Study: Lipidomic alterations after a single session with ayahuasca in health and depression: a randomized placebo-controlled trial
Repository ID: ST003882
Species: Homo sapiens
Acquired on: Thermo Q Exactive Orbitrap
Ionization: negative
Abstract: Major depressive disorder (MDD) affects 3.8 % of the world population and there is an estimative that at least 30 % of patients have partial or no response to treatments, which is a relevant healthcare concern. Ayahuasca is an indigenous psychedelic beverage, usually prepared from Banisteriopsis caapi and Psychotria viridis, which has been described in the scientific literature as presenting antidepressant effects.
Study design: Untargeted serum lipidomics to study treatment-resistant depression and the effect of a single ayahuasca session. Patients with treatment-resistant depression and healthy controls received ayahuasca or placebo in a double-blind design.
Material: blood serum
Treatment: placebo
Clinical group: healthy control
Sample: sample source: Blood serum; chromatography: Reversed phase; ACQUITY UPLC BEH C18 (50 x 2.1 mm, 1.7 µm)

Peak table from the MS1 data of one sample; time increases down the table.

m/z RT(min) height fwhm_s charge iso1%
237.9505 3.92 1.2e5 54 - -
323.2204 3.92 8.1e4 10 - -
433.9550 3.93 1.6e5 94 - -
217.0889 3.93 1.5e5 24 - -
141.0614 3.93 1.3e5 14 - -
423.2603 3.93 1.2e5 7 - -
512.8382 3.93 9.5e4 46 - -
136.8630 3.93 8.8e4 13 - -
314.8733 3.93 8.3e4 52 - -
470.8849 3.95 1.0e5 63 - -
358.9514 3.95 8.1e4 27 - -
145.0869 3.95 8.1e4 33 - -
472.9167 3.96 9.9e4 25 - -
418.9129 3.97 8.1e4 34 - -
129.0193 3.98 1.1e5 116 - -
187.1339 3.98 1.0e5 22 - -
155.1077 3.98 8.7e4 16 - -
201.0158 3.99 8.3e4 3 - -
146.9598 4.01 1.6e5 26 - -
125.9001 4.02 1.3e5 13 - -
217.0175 4.02 1.3e5 36 - -
141.0615 4.02 1.2e5 10 - -
173.1043 4.02 1.1e5 59 - -
396.1460 4.02 8.4e4 50 - -
165.0192 4.02 8.3e4 22 - -
550.8396 4.03 8.3e4 22 - -
149.0606 4.04 8.4e4 63 - -
216.9160 4.06 1.2e5 17 - -
127.0764 4.06 8.9e4 4 - -
410.1619 4.06 8.8e4 25 - -
222.9764 4.07 8.5e4 47 - -
173.0454 4.09 9.0e4 114 - -
286.9509 4.10 1.1e5 21 - -
217.0894 4.25 1.3e5 23 - -
229.1443 4.25 8.4e4 29 - -
343.0371 4.26 8.2e4 6 - -
329.1604 4.29 8.8e4 12 - -
614.9842 4.29 8.2e4 9 - -
221.8003 4.30 8.4e4 12 - -
243.9530 4.30 8.3e4 18 - -
435.8609 4.31 8.9e4 77 - -
376.9436 4.31 8.5e4 30 - -
331.2642 4.32 2.4e5 9 1 31
428.3378 4.32 1.1e5 7 - -
171.0200 4.32 8.1e4 12 - -
455.2137 4.33 2.0e5 9 - -
253.1443 4.33 8.9e4 15 - -
445.2552 4.34 2.0e5 9 - -
449.2760 4.34 1.5e5 9 - -
140.9722 4.34 1.3e5 43 - -
281.1207 4.34 1.2e5 5 - -
327.1804 4.34 1.1e5 23 - -
521.2395 4.36 2.8e5 9 - -
248.0796 4.36 1.5e5 7 - -
118.0411 4.36 1.2e5 11 - -
122.0328 4.36 9.6e4 87 - -
194.9058 4.36 9.1e4 12 - -
163.0400 4.36 9.1e4 67 - -
307.9930 4.37 2.6e5 109 - -
419.2833 4.37 2.2e5 8 - -
687.5416 4.37 1.2e5 9 1 63
141.0243 4.37 1.2e5 35 - -
216.9888 4.37 1.1e5 14 - -
211.9313 4.37 1.0e5 39 - -
113.0245 4.37 9.2e4 22 - -
423.2602 4.38 2.2e5 7 - -
141.0625 4.38 1.3e5 4 - -
349.2361 4.38 1.2e5 9 - -
353.0134 4.39 2.9e5 15 - -
282.9710 4.39 1.4e5 20 - -
355.0105 4.39 1.3e5 23 - -
145.0869 4.39 9.3e4 17 - -
123.0564 4.39 9.1e4 7 - -
206.9802 4.39 8.4e4 8 - -
194.9399 4.39 8.1e4 58 - -
268.9014 4.41 2.9e5 185 - -
290.9058 4.41 1.3e5 9 - -
327.2537 4.41 1.2e5 14 - -
491.2450 4.41 1.2e5 11 - -
379.2248 4.41 1.1e5 7 - -
274.9622 4.41 1.1e5 12 - -
452.2780 4.42 1.8e5 6 - -
217.1080 4.42 1.0e5 23 - -
187.1339 4.43 9.7e4 30 - -
594.1737 4.44 2.3e5 7 - -
330.9560 4.44 1.6e5 41 - -
531.1781 4.44 1.4e5 7 - -
216.9167 4.44 1.3e5 25 - -
618.2981 4.44 9.9e4 19 - -
259.1190 4.45 8.7e4 7 - -
141.0111 4.47 2.7e5 25 - -
375.1659 4.47 8.5e4 43 - -
130.9922 4.48 2.0e5 117 - -
315.1449 4.48 1.2e5 34 - -
141.0612 4.49 1.4e5 22 - -
494.8278 4.49 9.3e4 65 - -
146.9601 4.50 1.5e5 38 - -
508.8124 4.50 1.0e5 17 - -
175.0975 4.50 9.1e4 57 - -
331.1761 4.51 8.2e4 17 - -
229.1079 4.53 8.1e4 5 - -
145.0982 4.54 8.5e4 36 - -
512.8384 4.55 8.4e4 13 - -
243.9531 4.56 1.0e5 57 - -
146.9708 4.58 1.5e5 83 - -
140.9129 4.58 1.3e5 12 - -
377.2365 4.59 2.9e5 9 1 22
125.9000 4.59 1.1e5 35 - -
243.1601 4.59 8.5e4 38 - -
146.9600 4.60 1.5e5 15 - -
176.9809 4.60 8.6e4 57 - -
457.9980 4.61 1.1e5 35 - -
364.2550 4.61 9.5e4 6 - -
313.1652 4.62 9.3e4 72 - -
155.1077 4.62 8.6e4 34 - -
140.9725 4.65 1.4e5 15 - -
216.9180 4.65 1.3e5 38 - -
141.0226 4.66 2.8e5 116 - -
217.0139 4.66 2.7e5 20 - -
478.2935 4.67 1.7e5 8 - -
125.9002 4.67 1.1e5 9 - -
451.8751 4.67 8.4e4 25 - -
357.9746 4.67 8.2e4 6 - -
375.2751 4.70 2.1e5 6 - -
255.1238 4.70 8.6e4 40 - -
412.9501 4.71 8.8e4 42 - -
131.0614 4.71 8.1e4 16 - -
396.1460 4.72 9.0e4 34 - -
146.9601 4.73 1.6e5 16 - -
564.3441 4.73 1.2e5 5 - -
410.1623 4.73 8.5e4 37 - -
142.9097 4.76 1.2e5 58 - -
141.0114 4.77 2.7e5 22 - -
329.1605 4.77 1.2e5 37 - -
240.9454 4.78 8.4e4 69 - -
217.0123 4.79 2.5e5 26 - -
412.8737 4.79 9.8e4 56 - -
401.2179 4.79 8.8e4 105 - -
140.9723 4.81 1.3e5 18 - -
526.3144 4.81 1.2e5 10 - -
273.1344 4.82 1.0e5 42 - -
171.0200 4.82 9.3e4 53 - -
353.9291 4.82 8.4e4 6 - -
259.1552 4.82 8.3e4 43 - -
216.9888 4.83 1.4e5 18 - -
286.9509 4.84 8.1e4 16 - -
146.9600 4.87 1.7e5 18 - -
141.0616 4.87 1.3e5 23 - -
188.9718 4.87 8.6e4 35 - -
197.9631 4.89 2.6e5 55 - -
141.0244 4.89 1.2e5 36 - -
146.9739 4.89 8.4e4 15 - -
148.9701 4.90 3.3e5 208 - -
544.2863 4.90 8.6e4 28 - -
626.3459 4.93 1.4e5 9 1 35
483.2627 4.93 9.8e4 20 - -
451.8752 4.93 8.8e4 23 - -
378.9849 4.93 8.2e4 61 - -
357.1917 4.94 9.2e4 49 - -
217.0139 4.95 3.0e5 23 - -
217.0884 4.95 1.3e5 46 - -
155.1077 4.95 9.3e4 7 - -
217.0174 4.97 1.3e5 15 - -
267.2329 4.98 1.5e5 71 - -
372.8655 5.00 1.0e5 3 - -
285.2072 5.00 9.6e4 24 - -
125.9000 5.01 1.0e5 16 - -
147.9629 5.02 2.0e5 209 - -
178.0954 5.04 9.4e4 122 - -
146.9602 5.05 1.7e5 20 - -
299.1497 5.05 1.0e5 92 - -
428.9151 5.06 8.7e4 26 - -
230.0280 5.07 8.9e4 31 - -
139.0230 5.10 8.9e4 38 - -
255.1237 5.10 8.8e4 14 - -
316.9252 5.12 8.3e4 8 - -
357.1917 5.12 8.2e4 11 - -
371.1705 5.14 9.5e4 12 - -
492.9621 5.14 8.4e4 9 - -
578.3461 5.15 3.3e5 8 1 39
552.3305 5.15 2.8e5 11 - -
217.0869 5.15 1.4e5 23 - -
372.8656 5.15 9.8e4 15 - -
295.2642 5.17 1.3e5 11 - -
457.9983 5.17 9.6e4 15 - -
221.9993 5.17 9.0e4 72 - -
229.1443 5.17 8.1e4 23 - -
300.0809 5.18 9.5e4 64 - -
157.9942 5.18 8.8e4 7 - -
253.1444 5.18 8.5e4 41 - -
173.0454 5.20 9.6e4 15 - -
602.3464 5.21 4.8e5 8 1 39
377.1816 5.21 1.1e5 15 - -
209.0043 5.21 9.0e4 84 - -
411.1617 5.21 8.5e4 4 - -
597.2167 5.22 8.8e4 4 - -
375.2750 5.23 2.8e5 5 - -
366.9933 5.23 1.6e5 48 - -
141.0244 5.23 1.6e5 12 - -
299.1497 5.23 9.6e4 12 - -
